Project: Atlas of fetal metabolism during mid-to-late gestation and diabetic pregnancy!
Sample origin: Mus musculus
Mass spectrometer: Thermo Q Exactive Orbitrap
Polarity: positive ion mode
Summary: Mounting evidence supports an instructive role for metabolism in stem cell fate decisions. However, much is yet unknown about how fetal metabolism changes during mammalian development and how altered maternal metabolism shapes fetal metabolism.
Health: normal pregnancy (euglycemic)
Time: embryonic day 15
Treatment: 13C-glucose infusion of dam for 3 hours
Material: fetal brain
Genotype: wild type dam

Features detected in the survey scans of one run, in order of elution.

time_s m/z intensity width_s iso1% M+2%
62 234.036 5.9e3 21 - -
62 239.128 4.4e3 37 - -
62 421.171 3.9e3 20 - -
62 190.143 3.7e3 24 - -
69 154.989 4.3e4 34 - -
69 212.173 1.9e4 30 - -
72 212.013 3.5e4 17 - -
72 212.135 1.8e4 17 - -
72 327.076 5.1e3 27 - -
72 424.360 4.7e3 17 - -
72 100.039 4.0e3 17 - -
72 241.179 3.9e3 30 - -
79 212.128 8.2e4 13 - -
85 400.242 2.1e5 15 - -
88 776.551 2.2e5 15 - -
88 89.729 2.2e5 24 - -
88 860.610 2.0e5 15 - -
88 762.502 1.8e5 41 - -
88 878.565 1.7e5 15 - -
88 90.177 1.5e5 27 - -
88 183.136 1.4e5 12 - -
91 557.502 2.2e5 30 - -
91 441.786 2.2e5 21 - -
91 78.391 2.2e5 18 - -
91 87.510 2.1e5 33 - -
91 84.060 2.0e5 18 - -
91 451.162 1.9e5 23 - -
91 184.065 1.7e5 26 - -
91 391.282 1.7e5 33 - -
91 856.579 1.7e5 15 - -
91 738.503 1.6e5 15 - -
91 676.488 1.5e5 26 - -
91 468.387 1.3e5 21 - -
91 92.732 9.2e4 21 - -
93 858.596 2.2e5 30 - -
93 306.298 2.2e5 18 - -
93 78.615 2.1e5 23 - -
93 280.228 2.1e5 27 - -
93 424.361 2.0e5 26 - -
93 72.043 1.8e5 15 - -
93 864.641 1.7e5 12 - -
93 741.582 1.5e5 32 - -
97 496.418 2.2e5 23 - -
97 716.554 2.1e5 15 - -
97 71.085 2.1e5 15 - -
97 226.215 1.9e5 21 - -
97 532.382 1.9e5 24 - -
97 91.286 1.6e5 20 - -
97 336.309 1.6e5 12 - -
97 70.820 1.3e5 30 - -
100 254.247 2.2e5 27 - -
100 70.065 1.9e5 21 - -
100 316.210 1.8e5 23 - -
100 650.435 1.6e5 24 - -
100 224.200 1.3e5 18 - -
103 109.101 2.2e5 20 - -
103 594.599 2.0e5 24 - -
103 438.296 1.7e5 18 - -
103 311.304 1.6e5 36 - -
103 107.070 1.4e5 21 - -
103 272.184 1.2e5 12 - -
103 118.065 1.1e5 27 - -
106 480.306 2.2e5 18 - -
106 209.153 1.8e5 12 - -
106 207.158 1.8e5 21 - -
106 149.059 1.6e5 17 - -
109 266.204 1.7e5 18 - -
109 244.190 1.7e5 12 - -
109 424.340 1.5e5 27 - -
111 388.252 2.1e5 15 - -
111 155.106 1.6e5 23 - -
111 182.153 1.6e5 12 - -
111 791.537 1.1e5 18 - -
111 180.101 9.5e4 18 - -
114 343.294 2.0e5 12 - -
114 344.278 1.9e5 15 - -
114 400.242 1.5e5 167 - -
114 831.569 1.1e5 18 - -
114 199.180 1.0e5 187 - -
114 203.138 1.0e5 15 - -
117 221.169 2.1e5 15 - -
117 88.075 1.7e5 9 - -
117 246.242 1.4e5 15 - -
117 218.138 1.2e5 15 - -
117 219.112 1.1e5 12 - -
117 186.112 1.1e5 21 - -
117 198.148 1.0e5 21 - -
120 282.210 2.2e5 12 - -
120 228.122 1.7e5 18 - -
120 200.144 1.5e5 9 - -
120 217.106 1.5e5 16 - -
120 216.159 1.4e5 12 - -
120 158.117 1.2e5 19 - -
120 220.153 1.1e5 12 - -
120 383.216 8.6e4 34 - -
123 194.117 1.3e5 240 - -
126 383.325 1.4e5 22 - -
126 146.117 1.0e5 19 - -
126 381.296 9.5e4 28 - -
126 112.087 6.2e4 95 - -
